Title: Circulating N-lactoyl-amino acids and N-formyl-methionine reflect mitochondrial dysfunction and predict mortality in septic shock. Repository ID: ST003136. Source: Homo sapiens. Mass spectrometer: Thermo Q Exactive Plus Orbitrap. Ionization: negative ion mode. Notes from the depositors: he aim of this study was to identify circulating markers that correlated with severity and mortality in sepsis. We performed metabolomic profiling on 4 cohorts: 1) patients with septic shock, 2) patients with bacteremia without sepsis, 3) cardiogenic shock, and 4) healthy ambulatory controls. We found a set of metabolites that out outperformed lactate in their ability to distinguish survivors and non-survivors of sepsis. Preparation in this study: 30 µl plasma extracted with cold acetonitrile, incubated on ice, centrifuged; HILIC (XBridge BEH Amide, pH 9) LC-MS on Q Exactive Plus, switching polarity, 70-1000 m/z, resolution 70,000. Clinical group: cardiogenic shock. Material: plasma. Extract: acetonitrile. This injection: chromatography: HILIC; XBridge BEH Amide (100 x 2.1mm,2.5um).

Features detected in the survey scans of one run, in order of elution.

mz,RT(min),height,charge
144.007,5.55,1.1e5,-
717.837,5.55,1.1e5,-
438.905,5.55,1.1e5,-
582.914,5.55,9.3e4,-
353.168,5.55,9.2e4,-
592.831,5.55,9.1e4,-
199.038,5.55,8.0e4,-
489.873,5.55,8.0e4,-
605.870,5.55,7.4e4,-
940.807,5.55,7.0e4,-
942.806,5.55,5.6e4,-
72.099,5.55,3.9e4,-
130.062,5.56,4.9e5,-
531.884,5.56,2.0e5,-
329.035,5.56,1.5e5,-
293.919,5.56,1.3e5,-
89.038,5.56,1.1e5,-
813.814,5.56,1.1e5,-
122.960,5.56,9.3e4,-
274.124,5.56,8.7e4,-
326.017,5.56,8.5e4,-
134.047,5.56,5.7e4,-
133.081,5.58,6.2e5,-
606.864,5.58,2.3e5,-
649.879,5.58,2.0e5,-
427.012,5.58,1.9e5,-
650.852,5.58,1.8e5,-
168.078,5.58,1.4e5,-
159.056,5.58,1.4e5,-
982.736,5.58,1.3e5,-
644.800,5.58,1.2e5,-
450.890,5.58,1.1e5,-
434.910,5.58,7.4e4,-
533.882,5.58,6.3e4,-
71.877,5.58,5.6e4,-
76.315,5.58,4.9e4,-
550.878,5.60,5.8e5,1
604.866,5.60,5.3e5,-
118.050,5.60,3.9e5,-
648.854,5.60,3.8e5,-
354.925,5.60,3.3e5,-
510.885,5.60,1.1e5,-
742.778,5.60,1.1e5,-
788.765,5.60,9.6e4,-
117.056,5.60,7.6e4,-
554.875,5.60,5.9e4,-
214.023,5.60,5.7e4,-
492.872,5.60,5.6e4,-
138.020,5.60,4.6e4,-
494.854,5.60,4.1e4,-
156.964,5.62,1.9e5,-
214.956,5.62,1.7e5,-
156.013,5.62,9.8e4,-
356.923,5.62,8.9e4,-
277.033,5.62,8.7e4,-
266.055,5.62,8.0e4,-
142.051,5.62,7.8e4,-
744.777,5.62,7.1e4,-
258.946,5.62,6.7e4,-
94.030,5.62,6.6e4,-
492.837,5.62,6.6e4,-
248.000,5.62,6.6e4,-
646.800,5.62,6.1e4,-
143.071,5.62,5.5e4,-
157.014,5.64,3.9e5,-
116.979,5.64,2.8e5,-
256.948,5.64,2.7e5,-
190.011,5.64,1.9e5,-
238.093,5.64,1.5e5,-
217.012,5.64,6.5e4,-
112.041,5.64,5.3e4,-
726.748,5.64,4.4e4,-
411.982,5.66,5.6e5,-
248.065,5.66,5.3e5,-
245.055,5.66,5.1e5,-
327.153,5.66,4.7e5,-
314.005,5.66,4.7e5,-
72.009,5.66,4.5e5,-
199.001,5.66,3.4e5,-
509.959,5.66,2.6e5,-
173.093,5.66,2.4e5,-
199.013,5.66,2.4e5,-
318.096,5.66,2.4e5,-
212.161,5.66,1.8e5,-
394.956,5.66,1.6e5,-
203.104,5.66,1.4e5,-
468.985,5.66,1.4e5,-
416.074,5.66,1.2e5,-
523.107,5.66,1.1e5,-
177.041,5.66,1.1e5,-
296.979,5.66,1.0e5,-
155.012,5.66,9.4e4,-
492.932,5.66,9.1e4,-
514.050,5.66,9.0e4,-
150.023,5.66,8.5e4,-
83.014,5.66,8.1e4,-
114.028,5.66,7.6e4,-
413.981,5.66,7.6e4,-
296.919,5.66,7.5e4,-
449.938,5.66,7.1e4,-
413.019,5.66,7.0e4,-
511.958,5.66,6.8e4,-
144.067,5.66,6.7e4,-
608.973,5.66,6.7e4,-
141.955,5.66,5.9e4,-
396.876,5.66,4.7e4,-
179.038,5.68,6.6e5,-
239.078,5.68,3.9e5,-
246.039,5.68,2.4e5,-
149.055,5.68,2.2e5,-
156.007,5.68,2.1e5,-
202.012,5.68,2.0e5,-
182.970,5.68,1.9e5,-
351.961,5.68,1.7e5,-
221.031,5.68,1.4e5,-
157.022,5.68,1.2e5,-
267.091,5.68,1.2e5,-
510.996,5.68,1.0e5,-
265.075,5.68,9.9e4,-
97.965,5.68,8.6e4,-
184.073,5.68,8.6e4,-
352.868,5.68,8.0e4,-
280.947,5.68,7.5e4,-
120.017,5.68,7.3e4,-
450.845,5.68,5.2e4,-
252.893,5.70,5.1e5,-
304.135,5.70,4.0e5,-
181.072,5.70,3.9e5,-
116.960,5.70,3.1e5,-
236.861,5.70,2.9e5,-
350.870,5.70,2.8e5,-
145.014,5.70,2.6e5,-
221.067,5.70,2.0e5,-
253.984,5.70,2.0e5,-
196.926,5.70,1.7e5,-
91.030,5.70,1.6e5,-
218.007,5.70,1.6e5,-
174.017,5.70,1.6e5,-
296.883,5.70,1.4e5,-
222.062,5.70,1.1e5,-
248.974,5.70,9.7e4,-
115.984,5.70,8.5e4,-
215.015,5.70,7.5e4,-
197.034,5.70,5.8e4,-
84.009,5.70,5.2e4,-
98.949,5.70,4.7e4,-
775.848,5.72,6.6e5,-
135.030,5.72,6.2e5,-
165.041,5.72,6.1e5,-
160.949,5.72,1.6e5,-
95.986,5.72,1.6e5,-
269.088,5.72,1.3e5,-
193.035,5.72,8.2e4,-
105.020,5.72,6.9e4,-
147.030,5.72,6.0e4,-
106.041,5.72,5.2e4,-
180.088,5.72,5.1e4,-
72.970,5.72,5.1e4,-
825.977,5.74,4.5e5,-
94.981,5.74,3.1e5,-
257.064,5.74,1.1e5,-
173.054,5.76,6.9e5,-
282.057,5.76,4.0e5,-
114.018,5.76,3.0e5,-
198.027,5.76,2.3e5,-
484.041,5.78,6.4e5,-
836.977,5.78,4.1e5,-
426.962,5.78,3.9e5,-
828.990,5.78,2.4e5,-
97.028,5.78,1.9e5,-
942.939,5.78,1.7e5,-
486.047,5.80,6.3e5,-
754.974,5.80,6.1e5,-
813.016,5.80,5.5e5,-
566.044,5.80,4.6e5,-
568.050,5.80,4.3e5,-
70.339,5.80,3.2e5,-
650.053,5.80,2.8e5,-
799.968,5.80,1.7e5,-
623.982,5.80,1.6e5,-
100.986,5.80,1.5e5,-
387.278,5.82,3.1e5,-
918.980,5.82,2.7e5,-
705.986,5.82,2.4e5,-
97.027,5.82,2.3e5,-
717.965,5.82,2.2e5,-
386.770,5.82,2.1e5,-
292.004,5.82,1.5e5,-
534.017,5.84,3.7e5,-
79.452,5.84,3.0e5,-
746.988,5.84,2.9e5,-
96.759,5.84,2.1e5,-
280.979,5.84,2.0e5,-
686.018,5.84,2.0e5,-
265.017,5.84,1.6e5,-
109.986,5.84,1.2e5,-
117.019,5.85,6.7e5,-
740.004,5.85,6.5e5,1
791.982,5.85,4.7e5,-
780.000,5.85,4.5e5,2
857.850,5.85,3.8e5,-
862.004,5.85,3.2e5,2
76.257,5.85,2.9e5,-
768.021,5.85,2.9e5,-
809.023,5.85,2.8e5,-
932.026,5.85,2.4e5,-
140.009,5.85,2.2e5,-
121.044,5.85,2.0e5,-
897.508,5.85,2.0e5,-
920.548,5.85,1.3e5,-
122.025,5.85,1.3e5,-
82.114,5.85,1.3e5,-
102.064,5.85,9.6e4,-
70.340,5.87,6.3e5,-
985.009,5.87,6.2e5,1
304.850,5.87,4.2e5,-
469.057,5.87,3.1e5,-
727.019,5.87,2.6e5,-
838.043,5.87,2.1e5,-
758.966,5.87,2.0e5,-
914.987,5.87,2.0e5,-
698.999,5.87,1.9e5,-
616.019,5.87,1.9e5,-
88.563,5.87,1.1e5,-
719.084,5.89,5.8e5,-
657.499,5.89,4.6e5,-
495.057,5.89,4.4e5,-
891.026,5.89,3.1e5,-
128.005,5.89,3.0e5,-
739.502,5.89,2.5e5,-
331.051,5.91,7.0e5,-
140.993,5.91,6.1e5,-
128.035,5.91,5.5e5,-
141.032,5.91,4.5e5,-
210.050,5.91,3.8e5,-
577.059,5.91,3.6e5,-
801.086,5.91,3.5e5,-
313.114,5.91,3.1e5,-
743.045,5.91,2.6e5,-
661.042,5.91,2.6e5,-
927.970,5.91,2.3e5,-
185.043,5.91,1.5e5,-
809.523,5.91,1.4e5,-
701.023,5.91,1.3e5,-
143.024,5.93,5.7e5,-
340.051,5.93,3.4e5,-
575.495,5.93,3.1e5,-
97.027,5.93,2.8e5,-
141.128,5.93,1.9e5,-
141.935,5.93,1.3e5,-
109.041,5.93,1.3e5,-
318.069,5.95,4.5e5,-
176.044,5.95,2.3e5,-
564.078,5.95,1.5e5,-
140.896,5.95,1.5e5,-
263.005,5.95,1.5e5,-
126.017,5.95,1.4e5,-
305.084,5.95,1.2e5,-
93.010,5.95,1.1e5,-
517.061,5.97,5.2e5,-
432.048,5.97,4.8e5,-
258.047,5.97,4.4e5,-
832.984,5.97,4.0e5,-
514.051,5.97,3.4e5,-
400.072,5.97,2.6e5,-
422.054,5.97,2.5e5,-
211.030,5.97,2.1e5,-
215.010,5.97,1.4e5,-
350.045,5.99,6.6e5,-
268.042,5.99,4.8e5,-
118.970,5.99,2.9e5,-
387.281,5.99,2.8e5,-
155.033,5.99,2.8e5,-
599.064,5.99,2.6e5,-
681.068,5.99,2.0e5,-
482.074,5.99,1.6e5,-
596.054,5.99,1.5e5,-
469.369,5.99,1.3e5,-
850.023,5.99,1.3e5,-
141.043,6.01,4.6e5,-
377.056,6.01,4.4e5,-
295.052,6.01,4.0e5,-
459.059,6.01,2.6e5,-
541.062,6.01,2.0e5,-
114.020,6.01,1.8e5,-
146.025,6.01,1.8e5,-
741.956,6.03,3.0e5,-
113.993,6.03,2.5e5,-
79.451,6.03,1.8e5,-
856.944,6.03,1.7e5,-
90.028,6.03,1.4e5,-
111.020,6.03,1.0e5,-
319.052,6.05,4.3e5,-
193.035,6.05,4.0e5,-
401.055,6.05,2.4e5,-
142.015,6.05,1.9e5,-
113.036,6.05,1.8e5,-
950.927,6.05,1.8e5,-
141.128,6.05,1.7e5,-
141.965,6.05,1.3e5,-
275.039,6.05,1.3e5,-
354.017,6.05,1.2e5,-
115.077,6.05,1.0e5,-
236.016,6.05,9.1e4,-
171.028,6.07,5.4e5,-
141.047,6.07,1.8e5,-
101.011,6.07,1.1e5,-
307.115,6.08,2.1e5,-
790.938,6.08,1.6e5,-
123.026,6.08,1.1e5,-
72.009,6.08,1.1e5,-
256.091,6.10,4.8e5,-
168.028,6.10,3.1e5,-
250.031,6.10,2.9e5,-
131.083,6.10,2.0e5,-
174.037,6.10,1.7e5,-
239.078,6.10,1.6e5,-
768.955,6.10,1.1e5,-
680.958,6.12,6.4e5,-
101.025,6.12,5.6e5,-
141.001,6.12,4.5e5,-
347.021,6.12,2.4e5,-
733.941,6.12,1.6e5,-
729.975,6.14,2.6e5,2
204.971,6.14,2.3e5,-
96.009,6.14,2.1e5,-
154.012,6.14,1.6e5,-
638.947,6.14,9.0e4,-
223.130,6.16,4.4e5,-
616.497,6.16,4.2e5,-
606.971,6.16,3.3e5,-
594.990,6.16,3.3e5,-
647.972,6.16,3.0e5,-
635.992,6.16,2.9e5,2
619.020,6.16,2.9e5,-
884.956,6.16,2.6e5,-
305.196,6.16,2.3e5,-
587.476,6.16,2.3e5,-
673.029,6.16,2.1e5,-
328.000,6.16,2.0e5,-
774.942,6.16,1.9e5,-
720.951,6.16,1.7e5,-
833.485,6.16,1.5e5,-
635.040,6.18,7.1e5,-
305.038,6.18,6.8e5,-
305.009,6.18,6.5e5,-
778.992,6.18,5.0e5,-
832.984,6.18,4.8e5,-
222.911,6.18,4.2e5,-
873.985,6.18,3.6e5,-
545.973,6.18,3.1e5,-
553.988,6.18,3.0e5,-
106.986,6.18,2.8e5,-
386.777,6.18,2.6e5,-
565.969,6.18,2.3e5,-
166.994,6.18,2.3e5,-
108.007,6.18,2.2e5,-
676.992,6.18,1.9e5,-
686.017,6.18,1.9e5,-
722.462,6.18,1.5e5,-
124.006,6.18,1.3e5,-
124.048,6.18,1.2e5,-
73.030,6.20,6.5e5,-
985.009,6.20,5.4e5,-
305.047,6.20,5.0e5,-
961.047,6.20,4.6e5,-
70.340,6.20,4.6e5,-
803.962,6.20,4.1e5,-
721.959,6.20,4.0e5,-
885.963,6.20,3.8e5,-
822.007,6.20,3.7e5,-
739.502,6.20,3.4e5,-
223.035,6.20,3.2e5,-
751.482,6.20,3.0e5,-
628.477,6.20,2.4e5,2
79.451,6.20,2.2e5,-
914.985,6.20,2.1e5,-
553.014,6.20,2.0e5,-
897.946,6.20,1.9e5,-
504.971,6.20,1.9e5,-
143.108,6.20,1.7e5,-
73.002,6.20,1.6e5,-
74.025,6.20,1.6e5,-
927.470,6.20,1.4e5,-
780.502,6.20,1.4e5,-
129.056,6.20,1.3e5,-
117.259,6.20,1.3e5,-
452.014,6.22,7.0e5,-
537.017,6.22,5.5e5,-
688.974,6.22,4.2e5,-
144.025,6.22,3.5e5,-
533.991,6.22,3.5e5,-
669.479,6.22,3.3e5,-
860.996,6.22,3.2e5,-
698.500,6.22,3.2e5,-
387.282,6.22,2.9e5,-
362.982,6.22,2.5e5,-
792.484,6.22,2.3e5,-
700.955,6.22,1.9e5,-
845.465,6.22,1.9e5,2
